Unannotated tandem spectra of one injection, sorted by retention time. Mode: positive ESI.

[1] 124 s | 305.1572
strong (>30%): 305.1556 137.0588
medium (5-30%): 138.0621 122.0350
weak (<5%): 213.0903 182.0668 152.0568 134.0361 123.0336 94.0401

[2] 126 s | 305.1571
strong (>30%): 305.1567
medium (5-30%): 137.0597 122.0354
weak (<5%): 213.0905 195.0786 153.0658 138.0637 137.0336 99.0417 94.0403

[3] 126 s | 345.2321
strong (>30%): 185.0800 154.0614 153.0542 125.0589
medium (5-30%): 193.0479 186.0838 170.0555 133.0848 123.0437 110.0361

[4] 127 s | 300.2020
strong (>30%): 137.0589
medium (5-30%): 183.0739 181.0641 153.0643 151.0741 149.0582 133.0840 125.0583 122.0356 89.0592

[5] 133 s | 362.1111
strong (>30%): 181.0488 167.0697
medium (5-30%): 360.1857 183.0277 182.0515 168.0715 153.0521 142.0246 140.0458 123.0439

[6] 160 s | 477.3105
strong (>30%): 133.0855 89.0592
medium (5-30%): 460.2840 459.2787 415.2526 327.1992 221.1385 177.1116 134.0884 87.0420

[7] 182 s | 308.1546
strong (>30%): 293.1409 291.1972 189.1272 185.0532 181.0465 131.0830 117.0752 109.0628 107.0869 97.0580

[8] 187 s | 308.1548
strong (>30%): 308.1530 289.1368 263.0834 249.1004 245.0699 205.1183 159.1181 143.0858 107.0850 105.0698

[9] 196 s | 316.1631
strong (>30%): 133.0643 107.0484
medium (5-30%): 238.0934 223.0783 186.1021 155.0905 134.0676 107.0828 105.0687 103.0533

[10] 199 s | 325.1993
strong (>30%): 325.1989
medium (5-30%): 323.1854 182.0542 181.0479 149.0954 145.0986 137.0605 121.1016 95.0525 91.0522

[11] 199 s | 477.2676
strong (>30%): 477.2662
medium (5-30%): 435.2187 297.1483 279.1373 237.0909 223.0753
weak (<5%): 261.1284 251.1080 225.0908 211.0760

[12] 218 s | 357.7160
strong (>30%): 277.0977 251.0789 233.0688 207.0543 189.0439 183.0692 161.0628 119.0012 105.0708 100.9915

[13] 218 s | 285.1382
strong (>30%): 107.0484
medium (5-30%): 147.0810 133.0648 108.0525

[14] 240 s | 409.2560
strong (>30%): 409.2546
medium (5-30%): 407.2378 407.2032 233.1129 154.0952 143.0889 135.0798 125.0967 109.1017 107.0845

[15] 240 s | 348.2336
strong (>30%): 235.0568 211.0951 145.0994 135.0803 123.0807 121.0675 107.0865 97.0645 93.0648 91.0532

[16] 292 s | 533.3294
strong (>30%): 531.2931 387.2395 355.2066 333.1631 227.1284 217.1426 184.0729 171.1004 125.0947 111.0830

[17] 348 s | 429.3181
strong (>30%): 429.3183
medium (5-30%): 324.3255 223.0741 133.1002 121.1033 121.0653 103.0534
weak (<5%): 204.1456 169.0645 95.0827

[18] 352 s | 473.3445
strong (>30%): 473.3431
medium (5-30%): 313.2160 213.1631 175.1180 163.1206 161.1316 120.0856 105.0706 101.0596 97.0678

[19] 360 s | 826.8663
strong (>30%): 309.2791 299.0607 177.1135 133.0855
medium (5-30%): 732.5471 310.2821 300.0637 283.1720 223.0634 89.0587

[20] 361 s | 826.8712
strong (>30%): 309.2791 177.1120 133.0852
medium (5-30%): 824.4008 823.1512 733.5436 732.5465 531.2548 310.2806 299.0604

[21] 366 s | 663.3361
strong (>30%): 663.3348
weak (<5%): 564.4053 563.4053 562.4026 561.3983 544.3942 543.3838 365.1353 309.2775 177.1090

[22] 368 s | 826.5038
strong (>30%): 227.2010
medium (5-30%): 733.5411 732.5457 715.5270 309.2765 301.2768 255.2319 177.1131 175.1129 133.0853

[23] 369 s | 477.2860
strong (>30%): 400.3115 399.3069
medium (5-30%): 475.3137 473.7690 315.2197 195.1188 189.1244 145.0937 109.0784 95.0846

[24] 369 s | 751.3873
strong (>30%): 751.3862 748.4513
medium (5-30%): 749.4558 747.4474 651.4516 650.4534 649.4476 309.2758
weak (<5%): 652.4553 133.0829

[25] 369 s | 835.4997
strong (>30%): 835.5010 738.5035 737.5001
medium (5-30%): 739.5062 228.2050 227.1984
weak (<5%): 133.0842

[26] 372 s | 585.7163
strong (>30%): 309.2785
medium (5-30%): 310.2817 227.1291 177.1125 133.0843 121.1025 119.0868 107.0839 97.1029 95.0849

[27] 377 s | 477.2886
strong (>30%): 399.3085
medium (5-30%): 400.3101 309.2798 309.2171 201.1605 177.1208 171.1199 165.0929 133.1017 101.0517

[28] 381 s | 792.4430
strong (>30%): 790.3892 225.0433 207.1034 177.1129 163.0783 147.0456 133.0854 89.0589
medium (5-30%): 255.2318 119.0519

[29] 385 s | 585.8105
strong (>30%): 299.0600 283.1767 225.0426 223.0630 207.1045 177.1121 147.0465 133.0853 119.0515 89.0589

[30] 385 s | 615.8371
strong (>30%): 251.1295 225.0432 207.1047 189.0936 177.1115 163.0787 147.0461 133.0859 119.0522 89.0590

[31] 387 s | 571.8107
strong (>30%): 569.2600 225.0427 223.0639 207.1052 177.1110 147.0478 133.0851 119.0513 89.0594
medium (5-30%): 163.0785

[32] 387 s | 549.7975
strong (>30%): 547.3576 251.1301 225.0403 223.0637 207.1059 177.1120 147.0467 133.0856 119.0506 89.0596

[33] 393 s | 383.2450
strong (>30%): 373.2277 369.1213 327.0767 235.1362 209.0488 191.0355 153.0676 145.0843 123.0830 97.0620

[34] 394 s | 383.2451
strong (>30%): 329.9446 327.0760 317.2094 264.1310 208.0481 164.1219 152.0611 120.1032 99.0775 93.0714

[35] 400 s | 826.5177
strong (>30%): 824.4473 823.4466
medium (5-30%): 529.2727 515.2636 313.2556 299.0568 284.2635 283.2617 229.1424 184.0752

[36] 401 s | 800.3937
strong (>30%): 797.5450 796.5469 355.0692 251.1296 207.1042 163.0790 147.0471 133.0851 119.0509 89.0584

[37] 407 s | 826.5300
strong (>30%): 824.5414 823.5370
medium (5-30%): 824.4531 823.4479 283.2658
weak (<5%): 184.0714

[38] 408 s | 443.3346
strong (>30%): 443.3339
weak (<5%): 441.3220 309.2802 293.1343 263.1253 256.2364 255.2311 182.0603 107.1157 97.0659

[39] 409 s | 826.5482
strong (>30%): 824.5392 824.4512 823.5370 823.4447
medium (5-30%): 283.2665 269.2466 256.2337 207.1042 184.0745 133.0859

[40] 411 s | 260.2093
strong (>30%): 175.1114 147.0800
medium (5-30%): 176.1144 161.0962 148.0800 133.1022 129.0672 128.0584 119.0845 105.0676

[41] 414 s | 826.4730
strong (>30%): 299.0624 207.1039 177.1132 147.0475 133.0853 89.0585
medium (5-30%): 221.1402 163.0775 159.1012 119.0521

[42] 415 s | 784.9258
strong (>30%): 207.1043 177.1120 133.0856 89.0589
medium (5-30%): 299.0624 251.1309 221.1380 163.0779 147.0473 119.0514

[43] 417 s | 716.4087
strong (>30%): 299.0615 207.1046 177.1123 163.0779 147.0471 133.0861 119.0518 89.0590
medium (5-30%): 251.1309 145.0675

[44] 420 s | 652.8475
strong (>30%): 299.0622 207.1045 177.1122 163.0781 147.0466 133.0860 119.0519 89.0590
medium (5-30%): 251.1306 167.0545

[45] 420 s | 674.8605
strong (>30%): 299.0613 207.1046 177.1114 163.0787 147.0469 133.0851 119.0518 89.0589
medium (5-30%): 189.0931 167.0545

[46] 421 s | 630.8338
strong (>30%): 299.0621 251.1300 207.1044 177.1121 167.0548 163.0779 147.0466 133.0858 119.0518 89.0590

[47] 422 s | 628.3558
strong (>30%): 299.0621 207.1048 177.1120 163.0785 147.0470 133.0859 119.0520 89.0590
medium (5-30%): 300.0620 167.0546

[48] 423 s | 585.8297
strong (>30%): 299.0614 207.1044 177.1131 167.0558 163.0775 147.0469 133.0858 119.0519 89.0588
medium (5-30%): 189.0943

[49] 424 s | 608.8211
strong (>30%): 299.0623 227.1992 207.1038 177.1134 163.0770 147.0464 133.0857 119.0524 89.0587
medium (5-30%): 167.0552

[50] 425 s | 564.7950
strong (>30%): 299.0618 251.1304 207.1043 163.0792 147.0463 133.0850 119.0518 89.0594
medium (5-30%): 281.0512 167.0556

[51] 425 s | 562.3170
strong (>30%): 299.0619 283.2617 227.1993 207.1042 195.0493 167.0549 147.0477 133.0862 119.0521 89.0596

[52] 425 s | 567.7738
strong (>30%): 567.7726
medium (5-30%): 299.0617 283.2619 227.2016 207.1059 167.0552 147.0469 133.0849 119.0515 89.0587

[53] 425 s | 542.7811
strong (>30%): 299.0621 207.1043 167.0554 163.0778 147.0462 133.0852 119.0519 89.0598
medium (5-30%): 177.1118 145.0680

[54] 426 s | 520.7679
strong (>30%): 300.0616 299.0623 225.0420 207.1047 163.0778 147.0459 133.0862 120.0527 119.0529 89.0595

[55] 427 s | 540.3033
strong (>30%): 299.0596 283.2624 147.0475 133.0845 119.0523 89.0593
medium (5-30%): 537.3720 327.2013 191.1053 167.0561

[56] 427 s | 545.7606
strong (>30%): 545.7599 283.2646
medium (5-30%): 543.3711 542.3760 525.2767 449.3851 209.1171 167.0527 153.0687 119.0532

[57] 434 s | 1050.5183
strong (>30%): 251.1312 233.1204 207.1055 177.1116 163.0784 159.1030 147.0457 133.0862 119.0514 115.0740

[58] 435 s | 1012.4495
strong (>30%): 1012.4500
medium (5-30%): 207.1041 133.0862
weak (<5%): 1009.4958 1008.4852 603.3588 309.2769 252.1347 147.0451 119.0505

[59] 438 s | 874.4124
strong (>30%): 874.4114 469.2832 251.1304 207.1051 189.0935 177.1102 163.0777 147.0469 133.0854 119.0513

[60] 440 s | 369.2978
strong (>30%): 369.2970 268.2649
medium (5-30%): 367.2114 327.0915 324.3228 268.2377 254.3202 225.0895 111.0383 85.1005

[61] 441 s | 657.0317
strong (>30%): 177.1123 133.0856
medium (5-30%): 355.0724 283.1765 221.1382 166.0899 145.0677 144.0756 119.0528 89.0596

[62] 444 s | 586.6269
strong (>30%): 586.6204 177.1126 145.0674 133.0858 119.0512 89.0590
medium (5-30%): 375.1997 283.1768 221.1377 144.0772

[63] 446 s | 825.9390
strong (>30%): 824.4119
medium (5-30%): 355.0676 251.1308 207.1045 177.1122 163.0786 147.0464 133.0859 119.0519 89.0593

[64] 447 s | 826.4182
strong (>30%): 824.9131 824.4118
medium (5-30%): 826.4139 133.0853

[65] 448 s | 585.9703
strong (>30%): 284.2670 283.2627
medium (5-30%): 285.2694
weak (<5%): 331.1738

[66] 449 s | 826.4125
strong (>30%): 824.9124 824.4117
medium (5-30%): 826.4104 309.2776 207.1038 177.1131 133.0849 119.0521 89.0592
weak (<5%): 163.0770

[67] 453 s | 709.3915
strong (>30%): 355.0693 251.1310 207.1046 177.1122 163.0781 147.0471 133.0856 119.0516 89.0591
medium (5-30%): 189.0939

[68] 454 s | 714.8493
strong (>30%): 714.8476
medium (5-30%): 177.1114 133.0857 119.0518 89.0592
weak (<5%): 283.2626 207.1042 167.0549 163.0783 147.0461

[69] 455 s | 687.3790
strong (>30%): 355.0702 207.1049 177.1122 163.0785 147.0466 133.0858 119.0523 89.0589
medium (5-30%): 251.1313 167.0546

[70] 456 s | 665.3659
strong (>30%): 355.0698 251.1305 207.1047 177.1117 163.0779 147.0468 133.0856 119.0520 89.0587
medium (5-30%): 299.0613

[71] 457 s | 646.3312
strong (>30%): 355.0707 251.1308 207.1046 177.1118 167.0556 163.0782 147.0468 133.0859 119.0518 89.0590

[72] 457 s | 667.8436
strong (>30%): 355.0695 283.2637 207.1046 177.1121 167.0556 163.0780 147.0473 133.0856 119.0521 89.0590

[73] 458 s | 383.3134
strong (>30%): 383.3125
medium (5-30%): 297.1508 77.0376
weak (<5%): 296.3360 279.2019 143.0692

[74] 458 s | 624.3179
strong (>30%): 622.0293 147.0472 133.0857 119.0517 89.0584
medium (5-30%): 355.0700 283.2625 207.1046 177.1118 163.0779

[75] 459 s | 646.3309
strong (>30%): 355.0691 251.1334 239.0965 207.1041 167.0552 163.0799 147.0471 133.0853 119.0516 89.0599

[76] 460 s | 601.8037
strong (>30%): 355.0692 251.1325 207.1044 167.0542 163.0793 147.0462 133.0855 119.0510 89.0585
medium (5-30%): 177.1124

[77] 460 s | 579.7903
strong (>30%): 299.0629 283.2621 207.1038 167.0551 163.0788 147.0468 133.0858 119.0513 89.0592
medium (5-30%): 355.0707

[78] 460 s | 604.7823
strong (>30%): 604.7811
medium (5-30%): 602.4298 601.4268 239.0948 177.1071 167.0553 147.0454 133.0865 119.0518 89.0601

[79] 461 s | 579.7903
strong (>30%): 299.0615 297.2767 283.2627 239.0952 207.1050 167.0546 163.0787 147.0461 133.0858 119.0524

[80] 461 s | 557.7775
strong (>30%): 355.0729 299.0626 207.1050 167.0556 163.0790 147.0467 133.0859 119.0515 89.0604
medium (5-30%): 225.0412

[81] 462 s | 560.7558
strong (>30%): 560.7564
medium (5-30%): 558.4035 557.4022 355.0738 207.1039 167.0567 133.0855 119.0510 89.0597
weak (<5%): 149.0464

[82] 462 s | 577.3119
strong (>30%): 297.2792 119.0519
medium (5-30%): 298.2869 251.1262 207.1013 195.0485 167.0546 163.0796 147.0455 133.0840

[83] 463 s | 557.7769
strong (>30%): 245.1382 225.0437 207.1055 167.0506 163.0786 147.0425 133.0864 119.0527 90.0611 89.0572

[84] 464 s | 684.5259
strong (>30%): 297.2790
medium (5-30%): 298.2812 256.2352 255.2317
weak (<5%): 299.2859

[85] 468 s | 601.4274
strong (>30%): 601.4282
medium (5-30%): 312.2987 312.2704 311.2939
weak (<5%): 599.4232 313.2963 300.2863 177.1166 172.1417 133.0881

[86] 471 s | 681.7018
strong (>30%): 221.1382 177.1117 133.0858
medium (5-30%): 359.0285 283.1747 188.1029 166.0900 144.0766 119.0521 89.0587

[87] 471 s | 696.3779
strong (>30%): 221.1389 177.1117 133.0856 89.0586
medium (5-30%): 670.6667 309.2793 283.1762 269.2453 167.0550 134.0885

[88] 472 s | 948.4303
strong (>30%): 469.2803 251.1314 227.2005 207.1044 177.1115 163.0786 147.0462 133.0849 119.0521
medium (5-30%): 948.4230

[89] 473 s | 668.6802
strong (>30%): 177.1118 133.0855
medium (5-30%): 283.1748 221.1370 188.1010 184.0733 166.0892 144.0767 119.0518 89.0590

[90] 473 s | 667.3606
strong (>30%): 283.1755 184.0732 177.1119 133.0854 89.0592
medium (5-30%): 463.2511 221.1361 207.1047 166.0912 145.0673

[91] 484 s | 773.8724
strong (>30%): 773.8710
medium (5-30%): 133.0858
weak (<5%): 207.1051 177.1117 166.0900 163.0780 147.0470 144.0768 119.0521 89.0591

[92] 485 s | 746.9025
strong (>30%): 251.1308 207.1049 177.1122 163.0786 147.0470 133.0859 119.0524 89.0595
medium (5-30%): 189.0941 167.0553

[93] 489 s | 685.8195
strong (>30%): 685.8184
medium (5-30%): 133.0856 119.0517
weak (<5%): 207.1038 177.1120 167.0557 163.0784 149.0445 147.0469 89.0592

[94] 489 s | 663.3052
strong (>30%): 663.3041
weak (<5%): 239.0944 207.1050 167.0551 163.0784 149.0448 147.0473 133.0854 119.0515 89.0591

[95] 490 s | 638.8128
strong (>30%): 251.1306 207.1048 167.0547 163.0779 147.0465 133.0857 119.0519 89.0597
medium (5-30%): 239.0946 177.1126

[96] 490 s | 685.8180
strong (>30%): 685.8159
medium (5-30%): 239.0959 207.1032 167.0540 147.0461 133.0855 119.0508 89.0594
weak (<5%): 195.0506 163.0785

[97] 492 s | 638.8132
strong (>30%): 239.0945 225.0422 207.1040 177.1112 167.0552 163.0783 147.0474 133.0855 119.0516 89.0588

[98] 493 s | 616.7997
strong (>30%): 239.0952 225.0429 207.1050 167.0562 163.0773 147.0469 145.0686 133.0855 119.0521 89.0599

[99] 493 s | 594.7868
strong (>30%): 239.0953 225.0426 207.1050 177.1106 167.0543 163.0783 147.0461 133.0848 119.0526 89.0589

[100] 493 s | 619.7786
strong (>30%): 619.7787
medium (5-30%): 558.0135 540.0073 477.9916 393.9732 167.0547 163.0766 133.0855 119.0519
weak (<5%): 168.0550

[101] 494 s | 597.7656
strong (>30%): 597.7649
medium (5-30%): 239.0932 177.1119 167.0543 147.0449 133.0868 119.0523
weak (<5%): 299.0598 168.0567 163.0791

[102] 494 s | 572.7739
strong (>30%): 263.1601 251.1309 225.0428 207.1043 167.0545 149.0436 147.0478 133.0850 119.0511 89.0596

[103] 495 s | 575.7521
strong (>30%): 575.7520
medium (5-30%): 573.3484 317.1737 310.3108 263.1609 177.1162 167.0558 163.0795 119.0466 89.0605

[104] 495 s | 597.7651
strong (>30%): 597.7646
medium (5-30%): 595.4022 311.2914 309.2815 300.0622 255.2322 148.1176 133.0887 119.0514 107.0745

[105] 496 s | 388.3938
strong (>30%): 388.3941 296.3301 149.0232 91.0533
medium (5-30%): 297.3368 121.0262 92.0574
weak (<5%): 150.0246

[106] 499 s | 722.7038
strong (>30%): 283.1765 221.1395 188.1034 177.1125 144.0771 133.0857 89.0588
medium (5-30%): 299.0609 166.0897 147.0481

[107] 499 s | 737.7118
strong (>30%): 283.1764 221.1389 177.1122 144.0777 133.0853 89.0590
medium (5-30%): 309.2811 299.0615 188.1025 166.0893

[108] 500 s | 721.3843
strong (>30%): 283.1746 221.1380 188.1031 177.1116 144.0766 133.0859 89.0592
medium (5-30%): 210.1161 166.0892 147.0464

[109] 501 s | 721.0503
strong (>30%): 283.1766 221.1385 207.1040 177.1113 133.0861
medium (5-30%): 188.1030 167.0538 147.0459 119.0515 89.0588

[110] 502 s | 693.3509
strong (>30%): 177.1118 133.0851 89.0593
medium (5-30%): 299.0628 283.1749 221.1376 210.1164 188.1030 166.0904 144.0770

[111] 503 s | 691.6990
strong (>30%): 177.1116 133.0853 89.0584
medium (5-30%): 283.1742 221.1388 188.1028 166.0889 147.0468 144.0759 119.0514

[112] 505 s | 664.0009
strong (>30%): 551.3259 495.2657 177.1118 133.0854
medium (5-30%): 607.3893 496.2695 439.2027 283.1737 144.0765 89.0584

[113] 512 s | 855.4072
strong (>30%): 855.4063
medium (5-30%): 207.1043 177.1123 147.0467 133.0857 119.0520 89.0587
weak (<5%): 189.0949 166.0891 163.0792

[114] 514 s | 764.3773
strong (>30%): 251.1306 207.1046 177.1117 163.0784 147.0473 133.0860 119.0521 89.0591
medium (5-30%): 189.0945 167.0554

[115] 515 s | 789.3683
strong (>30%): 789.3666
medium (5-30%): 147.0476 133.0855 119.0528
weak (<5%): 239.0951 207.1048 177.1125 167.0561 163.0792 89.0595

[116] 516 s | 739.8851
strong (>30%): 251.1310 207.1045 177.1122 163.0788 147.0473 133.0858 119.0519 89.0586
medium (5-30%): 299.0621 167.0551

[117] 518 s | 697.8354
strong (>30%): 251.1318 239.0953 207.1047 177.1117 167.0551 163.0782 147.0470 133.0851 119.0519 89.0589

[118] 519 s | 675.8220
strong (>30%): 299.0618 251.1301 239.0949 207.1044 167.0551 163.0781 147.0473 133.0857 119.0518 89.0589

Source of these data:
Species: Homo sapiens
Acquired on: maXis
This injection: side: Right; treatment: immunosuppressant therapy after organ transplant; material: hand skin swab; clinical group: transplant recipients, chronic illness; extract: methanol 100%; method: reverse phase C18, ESI positive, maXis Impact HD; time: lab visit
Data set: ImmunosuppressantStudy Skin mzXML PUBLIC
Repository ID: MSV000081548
